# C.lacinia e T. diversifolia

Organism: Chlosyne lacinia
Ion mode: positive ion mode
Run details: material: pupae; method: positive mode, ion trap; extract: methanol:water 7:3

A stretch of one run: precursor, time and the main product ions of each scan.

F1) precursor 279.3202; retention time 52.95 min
141.0857 ... 3.0
149.1210 ... 100.0
191.1759 ... 5.1
197.2420 ... 2.7
201.0733 ... 22.3
204.2126 ... 5.5
205.1143 ... 34.6
219.1395 ... 59.1
223.1483 ... 2.5
243.1483 ... 6.4
247.1482 ... 3.2
256.2417 ... 4.9
261.2398 ... 6.0

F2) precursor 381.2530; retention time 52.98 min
157.1718 ... 8.1
161.1806 ... 8.0
171.0995 ... 8.0
175.1779 ... 5.5
181.1590 ... 21.0
187.2250 ... 14.6
189.1466 ... 5.5
193.1669 ... 5.9
197.2289 ... 20.9
199.1649 ... 13.5
201.0917 ... 22.9
203.1482 ... 8.5
205.1794 ... 21.2
215.2020 ... 61.5
225.1169 ... 27.7
243.1470 ... 100.0
247.1912 ... 13.4
261.2134 ... 58.4
275.2272 ... 27.4
279.1732 ... 7.7
293.1706 ... 17.1
334.9298 ... 8.5

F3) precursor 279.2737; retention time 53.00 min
149.1433 ... 100.0
201.0230 ... 5.8
205.1691 ... 36.9
219.1188 ... 64.1
243.1795 ... 2.4
261.1487 ... 6.7
264.0547 ... 2.2

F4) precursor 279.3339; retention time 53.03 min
149.1041 ... 100.0
173.1170 ... 2.5
176.2105 ... 5.2
201.1682 ... 10.8
205.1684 ... 28.5
219.1068 ... 44.4
223.1402 ... 2.2
233.0665 ... 7.7
251.2422 ... 2.3

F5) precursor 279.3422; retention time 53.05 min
149.1133 ... 100.0
201.0887 ... 9.7
205.1338 ... 36.5
215.1752 ... 5.7
219.1295 ... 79.4
219.9295 ... 2.1
223.1482 ... 2.5
263.2419 ... 5.1
274.1169 ... 3.1

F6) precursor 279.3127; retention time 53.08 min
149.1303 ... 100.0
201.1142 ... 13.8
205.1428 ... 47.2
218.1485 ... 2.5
219.1060 ... 83.5
223.2446 ... 2.7
261.3041 ... 5.7
270.0858 ... 2.6

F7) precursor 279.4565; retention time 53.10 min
149.1004 ... 100.0
163.0855 ... 2.0
190.9921 ... 2.0
201.1053 ... 9.7
205.1136 ... 73.7
219.1306 ... 69.8
239.1483 ... 3.4
256.0232 ... 4.2

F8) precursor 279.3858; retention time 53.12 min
149.1144 ... 100.0
167.0856 ... 2.3
191.1535 ... 2.5
201.1474 ... 11.3
205.1055 ... 37.2
219.1598 ... 61.4
223.2193 ... 10.5
237.1482 ... 3.5

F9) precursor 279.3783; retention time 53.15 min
149.1231 ... 100.0
167.1231 ... 3.7
173.1169 ... 2.3
191.0871 ... 5.3
201.1380 ... 11.4
205.1319 ... 56.1
219.1377 ... 87.6
220.1518 ... 2.7
223.1867 ... 7.3
243.1797 ... 2.4
261.2307 ... 2.6

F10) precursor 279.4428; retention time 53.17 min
149.1601 ... 100.0
201.1009 ... 11.6
205.1509 ... 37.2
219.1243 ... 73.7
223.2107 ... 4.1
243.1795 ... 4.1

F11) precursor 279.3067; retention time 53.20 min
149.1264 ... 100.0
201.0719 ... 15.2
204.1494 ... 4.1
205.1122 ... 65.8
219.1142 ... 61.4
233.2107 ... 3.4
243.2688 ... 4.1
261.1956 ... 5.1

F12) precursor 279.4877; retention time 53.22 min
149.1151 ... 100.0
173.1483 ... 3.2
201.0671 ... 8.6
205.0887 ... 29.7
215.2177 ... 3.5
219.1371 ... 67.2
223.2420 ... 4.1

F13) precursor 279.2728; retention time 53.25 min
149.1105 ... 100.0
183.1483 ... 3.2
201.1425 ... 9.3
205.1283 ... 55.5
219.1225 ... 41.3
242.0468 ... 2.3
261.1719 ... 4.6

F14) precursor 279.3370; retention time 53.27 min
149.1550 ... 100.0
201.1268 ... 8.1
205.1133 ... 80.3
219.1320 ... 35.4
261.2068 ... 7.0

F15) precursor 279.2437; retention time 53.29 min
149.1259 ... 100.0
201.0948 ... 5.7
205.1478 ... 27.2
215.0680 ... 2.3
219.1008 ... 50.9
261.2567 ... 2.8

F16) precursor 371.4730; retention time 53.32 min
129.1649 ... 100.0
147.1653 ... 91.2
223.2423 ... 4.5
241.2464 ... 24.0
259.2683 ... 45.2
261.2106 ... 2.9
268.8670 ... 3.7
355.2902 ... 4.4
369.1537 ... 3.9

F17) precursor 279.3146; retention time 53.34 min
149.1270 ... 100.0
163.1541 ... 5.6
191.1493 ... 3.9
201.2262 ... 6.6
205.0834 ... 49.2
219.1323 ... 82.9
243.1694 ... 4.9

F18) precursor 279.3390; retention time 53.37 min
147.1170 ... 3.0
149.1002 ... 100.0
167.0542 ... 4.7
191.0741 ... 8.7
201.1841 ... 12.8
205.1276 ... 58.7
219.1285 ... 39.1
223.1877 ... 5.2
261.1761 ... 7.8
263.1794 ... 2.0

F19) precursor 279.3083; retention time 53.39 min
149.1039 ... 91.8
173.0780 ... 5.2
191.1481 ... 3.0
201.1349 ... 25.2
205.0867 ... 48.1
219.1293 ... 100.0
223.2158 ... 6.3

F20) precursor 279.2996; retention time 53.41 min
149.1371 ... 100.0
157.0855 ... 2.3
191.1791 ... 8.6
201.0870 ... 15.9
205.1508 ... 73.7
219.1129 ... 65.1
223.1171 ... 2.9
233.1443 ... 3.3

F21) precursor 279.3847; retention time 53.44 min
149.1427 ... 100.0
191.1509 ... 4.0
201.1727 ... 13.5
205.1356 ... 42.5
219.1603 ... 62.0
223.2383 ... 5.3
233.1169 ... 3.3

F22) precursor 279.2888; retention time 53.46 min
149.1273 ... 100.0
191.2223 ... 3.3
193.1795 ... 3.0
201.1063 ... 5.2
204.8265 ... 7.5
205.2060 ... 43.5
219.1384 ... 40.8
233.2421 ... 3.7

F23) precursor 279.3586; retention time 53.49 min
149.1108 ... 100.0
173.1796 ... 2.1
201.1145 ... 11.1
205.0781 ... 22.6
205.2229 ... 5.2
215.1608 ... 2.6
219.1464 ... 61.0

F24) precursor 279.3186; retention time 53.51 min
149.1279 ... 100.0
167.1500 ... 3.9
201.1504 ... 3.7
205.1355 ... 30.5
215.1808 ... 2.8
219.1080 ... 74.4
223.1661 ... 9.4
243.0231 ... 2.2
260.9919 ... 5.6

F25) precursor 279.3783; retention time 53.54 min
149.1355 ... 100.0
197.0545 ... 2.4
201.1506 ... 3.0
205.1738 ... 31.4
219.1397 ... 36.2
223.1026 ... 2.7
243.2208 ... 6.4

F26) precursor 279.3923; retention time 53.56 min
149.1164 ... 100.0
197.0857 ... 2.1
201.1147 ... 6.1
205.1317 ... 39.2
209.1484 ... 2.4
215.1169 ... 4.5
219.1104 ... 48.9
258.1802 ... 2.5
261.2420 ... 2.7

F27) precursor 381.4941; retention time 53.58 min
149.1682 ... 5.4
157.1904 ... 6.8
163.1489 ... 10.7
167.0544 ... 6.1
171.1791 ... 6.2
181.1501 ... 23.1
184.1119 ... 7.4
187.1601 ... 12.5
191.1667 ... 6.3
197.1383 ... 35.2
199.1967 ... 9.2
201.1216 ... 11.0
215.1839 ... 54.9
225.2394 ... 40.1
229.2103 ... 6.5
233.1721 ... 10.3
243.2069 ... 100.0
247.2782 ... 9.7
261.1741 ... 75.9
275.1799 ... 19.3
279.1306 ... 8.7
363.2805 ... 9.3

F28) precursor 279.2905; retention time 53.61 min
149.0990 ... 100.0
201.1558 ... 3.6
205.1264 ... 19.5
219.1075 ... 57.3
223.1421 ... 5.0
237.2420 ... 2.3

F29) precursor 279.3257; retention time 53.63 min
149.1191 ... 100.0
201.1070 ... 11.5
205.1517 ... 31.6
219.1297 ... 75.5
243.1916 ... 2.3
261.1887 ... 5.4

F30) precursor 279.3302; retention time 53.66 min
149.1093 ... 100.0
167.2107 ... 2.6
191.1498 ... 7.8
201.1422 ... 11.9
204.1542 ... 2.4
205.1176 ... 60.4
219.1372 ... 84.5
261.2426 ... 2.5
